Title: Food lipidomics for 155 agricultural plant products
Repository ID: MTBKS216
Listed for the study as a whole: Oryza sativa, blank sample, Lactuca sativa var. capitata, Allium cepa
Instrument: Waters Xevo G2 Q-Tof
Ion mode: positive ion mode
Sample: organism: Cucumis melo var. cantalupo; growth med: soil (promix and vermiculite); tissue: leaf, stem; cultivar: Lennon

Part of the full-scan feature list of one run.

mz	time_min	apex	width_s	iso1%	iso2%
717.532	3.47	1.4e3	13	-	-
188.959	3.47	7.3e2	84	-	-
816.573	3.47	6.1e2	15	-	-
169.133	3.47	5.4e2	48	-	-
787.559	3.50	6.9e2	11	-	-
445.359	3.50	6.6e2	17	-	-
808.565	3.53	3.4e2	10	-	-
822.534	3.57	4.7e2	11	-	-
819.570	3.64	1.4e3	14	-	-
820.552	3.64	7.6e2	14	-	-
710.472	3.67	1.3e3	13	-	-
785.562	3.71	1.4e3	11	-	-
1464.006	3.71	1.3e3	20	-	-
773.546	3.71	9.3e2	13	-	-
425.290	3.75	7.2e2	17	-	-
1475.023	3.75	6.0e2	15	-	-
781.376	3.82	8.4e2	17	-	-
689.492	3.86	1.2e3	13	-	-
602.513	3.86	9.7e2	6	-	-
553.439	3.89	9.0e2	19	-	-
690.511	3.89	6.6e2	17	-	-
1487.048	3.93	1.3e3	11	-	-
184.074	3.97	1.6e3	28	-	-
790.563	3.97	1.1e3	15	-	-
756.304	3.97	1.1e3	13	-	-
850.609	3.97	4.3e2	15	-	-
1436.006	3.97	3.5e2	11	-	-
1561.109	4.00	1.5e3	13	64	-
1567.150	4.04	1.6e3	19	-	-
1458.040	4.04	1.1e3	28	-	-
851.606	4.04	6.3e2	17	-	-
1527.108	4.04	4.4e2	15	-	-
1417.028	4.07	1.2e3	8	-	-
425.798	4.07	5.2e2	15	-	-
553.433	4.11	1.0e3	13	-	-
593.520	4.11	6.2e2	11	-	-
604.538	4.11	4.2e2	26	-	-
903.553	4.14	1.6e3	9	-	-
904.570	4.14	1.1e3	11	-	-
574.488	4.18	1.7e3	11	-	-
1486.080	4.18	8.9e2	32	-	-
1521.091	4.18	8.7e2	17	-	-
710.472	4.18	5.7e2	15	-	-
867.597	4.18	4.4e2	24	-	-
758.785	4.22	1.6e3	15	-	-
680.522	4.22	1.5e3	13	-	-
689.493	4.25	1.1e3	24	-	-
1459.078	4.25	1.1e3	13	-	-
1503.119	4.25	7.2e2	15	-	-
775.559	4.29	1.0e3	15	-	-
712.498	4.29	5.7e2	13	-	-
794.560	4.29	4.6e2	19	-	-
688.486	4.32	1.4e3	13	-	-
671.542	4.32	9.7e2	6	-	-
170.129	4.32	6.8e2	40	-	-
427.374	4.32	4.7e2	17	-	-
1565.148	4.32	4.6e2	8	-	-
1499.111	4.39	1.7e3	17	-	-
603.536	4.39	1.6e3	19	-	-
715.522	4.39	1.3e3	9	-	-
814.584	4.39	1.3e3	14	-	-
190.956	4.39	6.7e2	29	-	-
409.382	4.39	5.7e2	11	-	-
190.950	4.43	9.1e2	17	-	-
924.512	4.47	1.2e3	25	-	-
607.511	4.47	7.4e2	9	-	-
967.570	4.50	1.3e3	12	-	-
571.458	4.53	5.9e2	14	-	-
885.548	4.56	1.3e3	11	-	-
712.491	4.56	6.5e2	33	-	-
392.286	4.56	4.6e2	16	-	-
794.578	4.59	1.1e3	11	-	-
968.556	4.59	8.7e2	12	-	-
1530.173	4.62	1.2e3	5	-	-
809.567	4.62	4.3e2	10	-	-
575.493	4.62	3.5e2	13	-	-
606.506	4.65	1.6e3	7	-	-
188.958	4.65	9.1e2	45	-	-
190.960	4.65	6.6e2	17	-	-
207.160	4.65	5.2e2	31	-	-
819.632	4.65	3.4e2	15	-	-
816.607	4.68	7.7e2	11	-	-
965.555	4.68	3.5e2	11	-	-
169.134	4.70	1.0e3	30	-	-
151.122	4.70	4.1e2	41	-	-
947.571	4.70	3.8e2	14	-	-
749.617	4.73	1.0e3	23	-	-
199.172	4.73	6.6e2	8	-	-
784.667	4.73	6.5e2	11	-	-
125.107	4.73	3.7e2	33	-	-
887.539	4.73	3.6e2	20	-	-
142.123	4.73	3.3e2	12	-	-
710.459	4.80	7.9e2	15	-	-
712.472	4.80	4.8e2	25	-	-
963.576	4.80	4.1e2	30	-	-
680.591	4.80	4.1e2	12	-	-
796.584	4.83	7.6e2	14	-	-
678.593	4.83	6.5e2	14	-	-
664.581	4.83	6.3e2	12	-	-
747.618	4.87	7.3e2	9	-	-
575.480	4.87	6.3e2	10	-	-
575.507	4.87	5.7e2	12	-	-
764.625	4.87	4.7e2	13	-	-
692.532	4.87	3.9e2	14	-	-
139.122	4.87	3.4e2	34	-	-
778.638	4.90	1.1e3	9	73	-
655.470	4.90	7.8e2	8	-	-
599.480	4.90	7.5e2	17	-	-
188.964	4.90	7.2e2	19	-	-
571.445	4.90	5.9e2	15	-	-
750.612	4.93	5.5e2	13	-	-
114.091	4.93	4.6e2	6	-	-
427.382	4.93	4.0e2	10	-	-
843.600	4.96	1.5e3	19	-	-
584.521	4.96	1.3e3	6	-	-
950.576	4.96	6.9e2	11	-	-
951.605	4.96	3.6e2	13	-	-
779.554	4.99	9.2e2	7	-	-
842.673	4.99	7.8e2	8	-	-
479.855	4.99	6.8e2	7	-	-
111.090	4.99	6.3e2	11	-	-
167.032	4.99	4.9e2	7	-	-
827.651	5.00	1.1e3	8	-	-
799.634	5.00	8.8e2	17	-	-
190.958	5.00	8.2e2	28	-	-
710.476	5.00	5.5e2	16	-	-
754.521	5.00	3.9e2	7	-	-
762.611	5.01	1.5e3	5	-	-
998.723	5.01	1.4e3	3	75	-
826.640	5.01	1.2e3	3	-	-
661.554	5.01	9.3e2	11	-	-
715.516	5.01	4.0e2	26	-	-
155.114	5.01	3.8e2	18	-	-
977.607	5.01	3.8e2	7	-	-
550.486	5.01	3.6e2	3	-	-
464.426	5.02	9.0e2	7	-	-
1015.753	5.02	7.5e2	5	-	-
783.559	5.02	7.5e2	8	-	-
657.580	5.02	3.8e2	12	-	-
486.435	5.03	1.1e3	6	-	-
598.433	5.03	8.2e2	4	-	-
279.156	5.03	4.1e2	14	-	-
549.490	5.05	6.2e2	9	-	-
688.489	5.07	1.2e3	21	-	-
594.502	5.07	7.9e2	9	-	-
709.513	5.07	7.8e2	8	-	-
796.575	5.07	6.7e2	8	-	-
736.531	5.07	4.7e2	6	-	-
599.426	5.07	3.9e2	10	-	-
781.554	5.11	1.5e3	8	-	-
524.505	5.11	1.4e3	8	-	-
810.579	5.11	9.1e2	8	-	-
666.573	5.11	7.5e2	9	-	-
147.927	5.11	7.1e2	16	-	-
759.510	5.11	6.2e2	9	71	-
114.088	5.11	5.1e2	8	-	-
905.575	5.11	4.0e2	12	-	-
611.466	5.13	9.4e2	8	-	-
927.538	5.13	9.2e2	7	-	-
762.586	5.13	7.3e2	11	-	-
535.480	5.13	6.2e2	11	-	-
392.281	5.13	5.5e2	10	-	-
924.528	5.14	1.2e3	7	-	-
391.285	5.14	1.2e3	13	-	-
856.611	5.14	6.6e2	12	-	-
427.380	5.14	6.3e2	11	-	-
691.507	5.14	5.9e2	6	-	-
774.609	5.14	5.3e2	7	-	-
595.485	5.14	4.1e2	11	-	-
925.537	5.16	1.6e3	10	-	-
650.576	5.16	7.8e2	8	-	-
710.483	5.16	5.8e2	5	-	-
128.107	5.16	5.8e2	33	-	-
550.424	5.16	4.6e2	8	-	-
974.736	5.19	1.6e3	11	75	-
573.486	5.19	5.0e2	4	-	-
615.249	5.23	1.0e3	8	27	-
897.866	5.23	4.2e2	7	-	-
1001.426	5.23	3.6e2	5	-	-
1465.976	5.24	4.3e2	7	60	-
1339.821	5.26	1.2e3	7	201	-
896.093	5.26	5.0e2	10	-	-
894.038	5.28	1.0e3	7	-	-
569.421	5.28	1.0e3	10	-	-
894.192	5.30	1.5e3	6	-	-
619.530	5.30	1.2e3	9	-	-
895.154	5.30	7.1e2	8	-	-
568.429	5.32	9.1e2	11	-	-
1000.750	5.32	3.6e2	5	-	-
1565.011	5.32	3.5e2	8	-	-
612.488	5.35	1.0e3	11	-	-
620.520	5.35	4.1e2	7	-	-
931.595	5.38	1.4e3	6	52	-
690.507	5.38	7.5e2	12	-	-
598.479	5.38	4.0e2	11	-	-
656.594	5.38	3.8e2	13	-	-
760.590	5.41	1.5e3	15	-	-
170.127	5.41	9.0e2	24	-	-
842.582	5.41	8.1e2	19	-	-
924.709	5.41	6.7e2	13	58	-
114.092	5.41	4.4e2	29	-	-
711.475	5.41	3.5e2	16	-	-
841.647	5.44	1.6e3	12	-	-
785.590	5.44	1.1e3	21	-	-
844.613	5.44	9.6e2	18	-	-
873.607	5.44	9.2e2	10	-	-
569.432	5.44	9.2e2	20	-	-
111.091	5.44	5.0e2	25	-	-
710.491	5.44	4.1e2	14	-	-
781.554	5.47	1.2e3	32	-	-
597.465	5.47	9.9e2	12	-	-
169.133	5.47	9.0e2	24	-	-
790.632	5.47	8.7e2	15	35	-
128.105	5.47	4.7e2	12	-	-
1069.773	5.49	9.2e2	5	-	-
575.509	5.49	3.5e2	45	-	-
712.483	5.52	1.2e3	9	-	-
597.427	5.52	8.6e2	13	-	-
783.571	5.52	8.2e2	38	-	-
716.507	5.52	4.2e2	10	-	-
781.562	5.56	8.2e2	18	-	-
873.648	5.56	8.1e2	16	-	-
480.457	5.56	5.5e2	15	-	-
125.107	5.56	4.6e2	23	-	-
149.024	5.60	7.3e2	40	-	-
621.544	5.60	5.2e2	13	-	-
907.521	5.63	1.2e3	9	91	-
787.593	5.63	9.5e2	13	-	-
568.424	5.63	8.7e2	10	-	-
811.681	5.63	7.0e2	15	-	-
509.494	5.63	4.1e2	14	-	-
953.745	5.66	1.1e3	9	-	-
425.285	5.66	8.7e2	12	-	-
1192.830	5.66	6.7e2	13	-	-
714.496	5.66	6.1e2	22	-	-
129.105	5.66	5.9e2	14	-	-
844.584	5.66	3.8e2	11	-	-
338.347	5.66	3.4e2	13	-	-
790.614	5.66	3.3e2	13	-	-
1574.145	5.68	1.5e3	10	-	-
405.260	5.68	1.1e3	10	-	-
916.540	5.68	1.0e3	9	-	-
952.741	5.68	9.3e2	10	-	-
688.490	5.70	1.4e3	19	32	-
823.679	5.70	7.1e2	8	-	-
996.754	5.70	6.9e2	16	-	-
496.469	5.70	5.2e2	28	-	-
761.594	5.70	4.5e2	29	-	-
151.125	5.70	3.5e2	22	-	-
1003.763	5.72	1.0e3	9	-	-
479.430	5.72	8.6e2	9	47	-
1387.242	5.72	5.8e2	8	-	-
869.682	5.72	5.7e2	9	-	-
710.476	5.72	5.6e2	11	-	-
861.659	5.72	4.0e2	10	-	-
688.457	5.74	7.7e2	10	-	-
125.110	5.74	7.2e2	7	-	-
811.619	5.74	4.9e2	14	-	-
786.593	5.76	1.5e3	27	-	-
782.561	5.76	1.5e3	14	-	-
690.504	5.76	8.3e2	9	-	-
111.095	5.76	5.0e2	9	-	-
1070.788	5.78	9.3e2	4	-	-
1051.740	5.78	7.1e2	6	-	-
788.619	5.78	6.6e2	6	-	-
912.707	5.78	4.5e2	6	-	-
778.535	5.80	1.3e3	35	-	-
568.430	5.80	9.3e2	15	-	-
874.569	5.80	9.2e2	14	-	-
170.131	5.80	8.5e2	12	-	-
666.607	5.80	7.1e2	19	-	-
956.637	5.80	5.1e2	9	-	-
139.123	5.80	3.5e2	33	-	-
1048.778	5.82	9.5e2	18	-	-
785.576	5.82	7.7e2	12	-	-
955.624	5.82	4.6e2	15	-	-
125.106	5.82	4.0e2	18	-	-
301.218	5.82	3.4e2	30	-	-
870.551	5.84	8.2e2	14	-	-
183.147	5.84	5.8e2	30	-	-
896.554	5.84	5.3e2	15	-	-
1095.816	5.84	4.9e2	9	-	-
779.518	5.84	4.2e2	12	-	-
207.161	5.84	3.9e2	16	-	-
909.526	5.84	3.4e2	7	-	-
784.590	5.86	1.1e3	6	-	-
170.129	5.86	9.3e2	13	-	-
149.933	5.86	8.7e2	37	-	-
579.541	5.86	7.1e2	12	-	-
155.116	5.86	6.6e2	27	-	-
924.723	5.86	5.9e2	11	-	-
707.637	5.86	3.6e2	9	-	-
802.635	5.89	9.4e2	8	28	-
580.534	5.89	9.0e2	7	-	-
690.514	5.89	6.3e2	18	-	-
991.605	5.89	5.8e2	10	95	-
691.500	5.89	5.2e2	31	-	-
901.549	5.91	8.5e2	9	-	-
954.740	5.91	8.0e2	11	-	-
1004.779	5.91	4.9e2	11	-	-
792.554	5.91	3.8e2	16	-	-
167.036	5.91	3.2e2	16	-	-
935.549	5.93	5.6e2	9	-	-
183.153	5.93	4.4e2	9	-	-
883.700	5.96	1.0e3	11	-	-
569.416	5.96	9.2e2	10	-	-
692.644	5.96	5.9e2	13	-	-
909.737	5.96	5.5e2	9	-	-
716.546	5.96	4.4e2	11	-	-
427.371	5.96	3.8e2	20	-	-
812.601	5.96	3.6e2	10	-	-
693.439	5.96	3.6e2	17	-	-
391.280	5.99	1.6e3	16	-	-
784.576	5.99	1.1e3	17	-	-
898.727	5.99	9.8e2	15	-	-
885.557	5.99	5.9e2	14	-	-
536.431	5.99	5.6e2	12	-	-
1074.805	5.99	5.2e2	9	-	-
908.520	5.99	5.1e2	30	-	-
142.123	5.99	4.1e2	21	-	-
610.474	5.99	3.5e2	20	-	-
842.661	6.02	1.6e3	16	-	-
782.546	6.02	8.9e2	18	-	-
889.508	6.02	8.2e2	10	-	-
879.001	6.02	7.5e2	5	-	-
980.775	6.02	6.3e2	12	-	-
611.479	6.02	6.0e2	19	62	-
781.545	6.02	4.6e2	12	-	-
449.351	6.02	4.1e2	16	-	-
850.629	6.05	1.5e3	7	45	-
764.636	6.05	1.1e3	16	-	-
1072.793	6.05	1.0e3	17	-	-
852.682	6.05	8.6e2	12	-	-
149.022	6.05	5.9e2	10	-	-
597.466	6.05	5.5e2	18	-	-
810.672	6.08	1.3e3	16	-	-
169.135	6.08	1.2e3	33	-	-
787.600	6.08	9.3e2	22	53	-
767.627	6.08	6.1e2	7	-	-
907.714	6.08	6.0e2	9	-	-
812.669	6.08	4.4e2	19	-	-
137.105	6.08	4.2e2	14	-	-
301.219	6.08	3.6e2	12	-	-
151.076	6.11	3.7e2	16	-	-
926.738	6.11	3.3e2	12	-	-
363.267	6.13	1.4e3	12	-	-
712.481	6.13	1.4e3	23	-	-
838.696	6.13	8.6e2	20	-	-
871.250	6.13	6.1e2	13	-	-
649.615	6.13	5.6e2	7	-	-
980.750	6.13	4.9e2	16	-	-
977.762	6.13	4.8e2	16	-	-
750.629	6.13	4.3e2	11	-	-
872.817	6.16	1.1e3	16	-	-
555.537	6.16	1.0e3	13	-	-
714.508	6.16	9.0e2	22	34	-
871.307	6.16	8.8e2	11	-	-
710.478	6.16	8.4e2	19	-	-
909.524	6.16	7.5e2	10	-	-
524.497	6.16	7.0e2	17	-	-
1073.806	6.16	5.2e2	7	-	-
797.660	6.19	1.4e3	9	-	-
690.505	6.19	1.4e3	29	40	-
1028.775	6.19	1.1e3	16	-	-
786.603	6.19	6.6e2	13	-	-
716.521	6.19	6.1e2	17	-	-
572.563	6.19	5.8e2	13	-	-
573.485	6.19	3.8e2	10	-	-
785.647	6.22	8.6e2	8	-	-
978.765	6.25	1.1e3	10	-	-
710.469	6.25	8.8e2	26	61	-
537.521	6.25	5.5e2	13	-	-
840.663	6.25	4.2e2	21	-	-
750.634	6.25	4.0e2	13	-	-
767.634	6.30	1.5e3	7	-	-
712.494	6.30	1.3e3	21	34	-
190.954	6.30	7.2e2	17	-	-
907.507	6.30	5.8e2	7	-	-
427.304	6.30	5.7e2	10	-	-
902.732	6.30	4.2e2	11	-	-
720.643	6.30	3.9e2	13	-	-
1074.814	6.32	8.8e2	17	-	-
392.284	6.34	5.2e2	26	-	-
1035.775	6.34	5.2e2	10	-	-
929.633	6.34	4.3e2	14	-	-
785.557	6.34	4.2e2	23	-	-
863.676	6.35	7.4e2	9	64	-
870.590	6.35	7.3e2	3	-	-
1443.957	6.35	7.0e2	4	-	-
542.550	6.35	5.3e2	5	-	-
409.379	6.35	5.1e2	10	-	-
1032.770	6.35	4.9e2	10	-	-
744.587	6.37	1.1e3	6	-	-
885.730	6.37	9.6e2	5	-	-
895.552	6.37	9.5e2	24	-	-
642.601	6.37	8.4e2	4	-	-
535.441	6.37	8.4e2	11	-	-
714.509	6.37	7.5e2	6	-	-
727.566	6.37	5.1e2	3	-	-
760.602	6.38	3.9e2	10	-	-
